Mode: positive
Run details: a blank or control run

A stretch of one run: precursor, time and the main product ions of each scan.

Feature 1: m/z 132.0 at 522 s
mz = np.array([88.0,98.0,99.5,100.5,111.0,122.0,132.0,132.1])
RelativeIntensity = np.array([5,6,5,4,5,100,43,12])

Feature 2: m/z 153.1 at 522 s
mz = np.array([84.0,111.1,112.0,153.1,153.1])
RelativeIntensity = np.array([5,6,6,6,100])

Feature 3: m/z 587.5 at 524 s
mz = np.array([178.9,183.0,184.0,222.9,230.1,247.9,248.0,249.9,264.1,270.9,312.0,331.9,333.3,351.9,352.9,361.2,364.4,376.1,392.0,394.0,425.3,456.0,456.0,476.0,476.0,487.4,494.0,504.9,541.4,558.0,558.5,559.0,585.2,585.4,586.0,587.6])
RelativeIntensity = np.array([8,7,7,9,9,7,8,15,11,7,6,11,7,7,7,9,7,8,8,10,6,8,7,7,6,9,12,13,6,100,8,11,8,18,89,56])

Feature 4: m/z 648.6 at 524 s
mz = np.array([82.9,133.0,162.9,191.0,235.1,255.0,262.3,264.3,265.3,282.3,293.0,294.9,305.2,337.1,342.2,362.9,365.1,365.2,391.1,417.9,523.0,532.1,538.5,592.3,606.9,609.3,624.9,630.3,630.6,631.6,632.6,646.5,646.6,646.6,647.0,648.9])
RelativeIntensity = np.array([7,6,8,5,5,7,14,100,5,9,6,9,5,6,9,6,7,5,5,6,5,10,5,6,6,5,5,6,27,6,12,5,7,7,10,9])

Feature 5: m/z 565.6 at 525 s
mz = np.array([123.0,155.1,266.3,281.3,282.3,283.3,284.3,299.3,309.3,310.3,311.3,327.3,400.1,423.9,456.9,477.2,522.9,548.5,565.6])
RelativeIntensity = np.array([6,4,3,15,83,13,4,7,13,67,13,16,4,4,4,4,4,4,100])

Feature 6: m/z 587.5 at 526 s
mz = np.array([111.1,123.1,137.1,162.1,182.1,183.1,185.0,190.9,224.9,233.0,254.8,254.9,262.9,270.9,291.0,293.1,296.0,297.1,310.0,311.0,316.7,318.8,350.0,351.0,375.0,456.0,471.1,481.0,510.3,531.2,558.0,585.1,587.3,587.4,587.5,587.6])
RelativeIntensity = np.array([4,3,3,3,4,3,3,3,3,4,3,4,3,3,3,3,3,3,4,3,3,3,4,3,3,4,3,3,3,4,22,3,3,3,9,100])

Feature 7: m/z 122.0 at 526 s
mz = np.array([104.0,114.0,122.0,122.1,122.1,122.3])
RelativeIntensity = np.array([3,4,100,9,17,4])

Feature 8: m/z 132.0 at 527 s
mz = np.array([86.1,90.1,99.5,104.0,108.5,108.9,108.9,122.0,123.0,132.0,132.0])
RelativeIntensity = np.array([6,7,10,8,5,4,5,100,6,28,7])

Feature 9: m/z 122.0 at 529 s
mz = np.array([81.1,95.1,114.0,115.9,122.0,122.1])
RelativeIntensity = np.array([2,3,3,2,100,12])

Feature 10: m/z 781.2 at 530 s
mz = np.array([75.0,93.1,99.1,111.1,115.1,150.0,184.1,185.1,193.1,223.1,226.2,229.0,282.1,286.0,300.1,305.0,356.1,357.1,371.1,371.1,372.1,373.1,374.1,416.1,429.4,430.1,445.1,449.1,504.2,521.1,531.8,584.6,592.1,697.0,781.2,781.3])
RelativeIntensity = np.array([8,7,8,8,7,7,57,9,8,9,8,8,8,8,11,7,8,9,12,18,22,35,15,7,11,12,16,9,10,8,10,7,7,9,100,10])

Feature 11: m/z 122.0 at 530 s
mz = np.array([99.9,104.0,122.0,122.1])
RelativeIntensity = np.array([3,3,100,5])

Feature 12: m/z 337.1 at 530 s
mz = np.array([83.1,84.1,85.1,97.1,103.1,111.1,121.1,127.0,135.1,167.0,184.2,187.1,195.1,205.2,206.1,213.1,233.2,240.2,263.2,268.3,276.9,295.0,303.3,312.1,314.6,317.1,319.2,319.2,321.3,335.2,335.3,337.0,337.1,337.2,337.2])
RelativeIntensity = np.array([19,7,17,8,8,9,14,8,11,7,10,9,8,6,8,8,7,8,11,7,8,9,12,7,9,8,10,10,23,13,11,6,100,10,9])

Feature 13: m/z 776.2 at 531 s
mz = np.array([149.0,184.1,208.1,223.1,225.0,226.0,267.0,281.1,282.1,283.1,285.0,297.1,299.1,339.3,341.0,355.1,356.1,357.1,359.0,361.0,371.1,372.1,373.1,375.1,390.1,429.1,430.1,445.1,446.1,447.1,503.1,519.1,633.6,773.3,774.6,776.2])
RelativeIntensity = np.array([12,58,7,21,23,8,13,21,6,8,14,14,28,7,8,70,24,7,21,7,100,13,18,7,6,10,9,38,9,9,20,20,10,6,31,10])

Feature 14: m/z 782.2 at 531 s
mz = np.array([83.1,108.1,113.1,184.0,184.1,184.1,223.1,286.0,298.1,299.1,300.1,301.1,302.1,341.3,352.6,355.0,355.1,356.1,359.1,360.0,361.1,365.3,371.1,372.1,374.1,449.1,521.1,522.1,527.3,551.3,587.5,681.3,755.5,778.7,782.2,782.5])
RelativeIntensity = np.array([5,5,8,6,63,8,12,7,6,5,8,8,5,6,6,6,11,10,5,5,7,5,6,9,8,5,9,8,7,5,8,5,5,8,100,5])

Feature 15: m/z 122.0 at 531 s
mz = np.array([80.9,81.0,95.1,100.0,122.0,122.1,122.1])
RelativeIntensity = np.array([2,3,2,3,100,3,14])

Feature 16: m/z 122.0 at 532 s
mz = np.array([89.0,98.9,100.5,100.9,105.1,107.1,108.9,117.9,122.0,122.1,122.1])
RelativeIntensity = np.array([4,3,4,3,4,3,3,2,100,3,3])

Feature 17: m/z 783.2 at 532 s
mz = np.array([179.0,184.0,184.1,193.1,200.9,217.1,221.1,263.2,287.0,343.0,363.3,381.1,431.1,447.1,643.6,661.4,720.0,778.8,781.2,781.3,781.3,783.2])
RelativeIntensity = np.array([5,4,100,5,5,5,4,4,4,4,4,4,5,6,5,6,4,6,25,6,5,33])

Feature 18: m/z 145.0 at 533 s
mz = np.array([122.0,132.0,145.0])
RelativeIntensity = np.array([100,34,31])

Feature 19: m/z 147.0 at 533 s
mz = np.array([122.0,123.0,124.0,134.0,147.0])
RelativeIntensity = np.array([5,4,100,28,42])

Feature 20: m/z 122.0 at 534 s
mz = np.array([99.9,114.0,118.0,122.0,122.1])
RelativeIntensity = np.array([2,3,2,100,8])

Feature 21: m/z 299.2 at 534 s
mz = np.array([85.0,91.0,103.1,109.1,133.1,157.1,219.0,253.2,256.3,270.2,281.2,283.2,297.1,299.2,299.2])
RelativeIntensity = np.array([11,8,8,6,7,7,7,9,6,6,6,7,7,100,13])

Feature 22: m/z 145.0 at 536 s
mz = np.array([122.0,132.0,145.0])
RelativeIntensity = np.array([100,30,36])

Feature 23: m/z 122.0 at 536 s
mz = np.array([82.9,114.0,121.9,122.0,122.1,122.1])
RelativeIntensity = np.array([3,3,3,100,3,5])

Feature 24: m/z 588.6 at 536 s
mz = np.array([150.1,190.0,211.0,215.3,227.9,234.1,254.9,263.1,265.9,267.9,271.1,286.8,287.9,292.9,293.1,301.1,305.2,310.0,350.8,389.2,412.0,428.0,456.0,489.4,520.9,533.3,540.8,551.2,552.0,557.9,558.0,559.0,579.8,585.5,586.0,588.6])
RelativeIntensity = np.array([7,6,6,5,6,5,5,5,4,6,5,5,10,6,5,5,5,5,4,5,5,5,8,5,5,6,4,5,5,7,27,11,4,7,44,100])

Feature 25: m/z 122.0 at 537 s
mz = np.array([82.9,110.0,121.9,122.0,122.1])
RelativeIntensity = np.array([3,5,4,100,8])

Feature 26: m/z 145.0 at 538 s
mz = np.array([122.0,132.0,145.0])
RelativeIntensity = np.array([100,33,36])

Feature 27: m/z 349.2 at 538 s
mz = np.array([108.0,138.1,162.9,221.9,224.1,232.1,259.1,261.0,288.9,309.0,313.2,333.3,347.2,347.2,349.2,349.2,349.3])
RelativeIntensity = np.array([7,5,5,6,10,4,6,5,5,4,4,4,9,4,100,10,5])

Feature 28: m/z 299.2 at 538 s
mz = np.array([135.1,177.1,195.1,231.1,233.2,249.2,277.0,282.1,282.2,283.2,297.2,299.2,299.3])
RelativeIntensity = np.array([11,5,5,5,5,7,7,8,8,5,5,100,6])

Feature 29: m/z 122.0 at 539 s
mz = np.array([103.0,104.0,121.9,121.9,122.0,122.1,122.1])
RelativeIntensity = np.array([5,2,2,2,100,2,7])

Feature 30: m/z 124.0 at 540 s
mz = np.array([83.1,96.1,107.1,114.0,124.0,124.1])
RelativeIntensity = np.array([2,1,1,1,12,100])

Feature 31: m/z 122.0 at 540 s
mz = np.array([104.0,114.0,121.9,122.0,122.1,122.1])
RelativeIntensity = np.array([3,2,2,100,5,3])

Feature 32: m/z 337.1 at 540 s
mz = np.array([80.9,86.1,123.0,135.1,156.1,173.0,175.1,177.2,185.2,191.2,198.2,212.2,218.9,226.2,233.1,233.2,240.2,254.2,258.1,265.1,268.1,281.3,297.1,303.3,304.3,321.3,335.2,335.2,337.1,337.2,337.2,337.2])
RelativeIntensity = np.array([10,9,6,12,17,7,11,7,8,9,6,8,14,11,11,8,12,10,8,6,7,7,8,17,12,8,13,8,100,15,7,15])

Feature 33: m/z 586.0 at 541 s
mz = np.array([123.1,167.1,168.0,168.1,174.0,179.1,207.1,238.1,248.9,249.9,257.0,284.8,311.1,311.3,316.9,332.0,336.1,355.8,371.1,374.0,374.8,381.0,387.0,394.0,395.0,441.2,445.2,456.0,476.0,479.0,524.1,541.2,545.0,558.0,559.0,586.0])
RelativeIntensity = np.array([5,5,6,7,10,5,12,13,7,7,8,7,6,7,5,14,5,7,9,10,9,8,6,7,7,10,9,5,8,6,7,5,7,72,6,100])

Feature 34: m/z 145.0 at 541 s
mz = np.array([122.0,132.0,145.0])
RelativeIntensity = np.array([100,30,36])

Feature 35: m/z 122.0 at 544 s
mz = np.array([81.0,104.0,122.0,122.1,122.1])
RelativeIntensity = np.array([3,2,100,3,6])

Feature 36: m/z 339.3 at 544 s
mz = np.array([83.1,95.1,97.1,109.1,123.0,125.1,133.0,135.1,137.1,139.1,142.1,159.2,171.0,172.0,179.1,212.2,215.1,240.2,273.9,279.1,283.0,295.1,302.2,303.3,321.3,322.3,337.1,337.2,337.2,337.3,339.1,339.2,339.2,339.3,339.3])
RelativeIntensity = np.array([67,33,26,36,54,31,51,37,33,49,37,28,25,26,28,35,24,68,32,26,46,33,24,22,28,25,100,51,26,35,25,61,25,26,46])

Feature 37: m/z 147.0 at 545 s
mz = np.array([122.0,123.0,124.0,134.0,147.0])
RelativeIntensity = np.array([7,4,100,28,25])

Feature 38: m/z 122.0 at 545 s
mz = np.array([80.9,81.9,122.0,122.1])
RelativeIntensity = np.array([5,2,100,3])

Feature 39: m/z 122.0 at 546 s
mz = np.array([100.0,107.9,108.9,109.5,122.0,122.1,122.1])
RelativeIntensity = np.array([2,1,1,1,100,4,5])

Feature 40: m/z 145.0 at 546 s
mz = np.array([122.0,132.0,145.0])
RelativeIntensity = np.array([100,35,22])
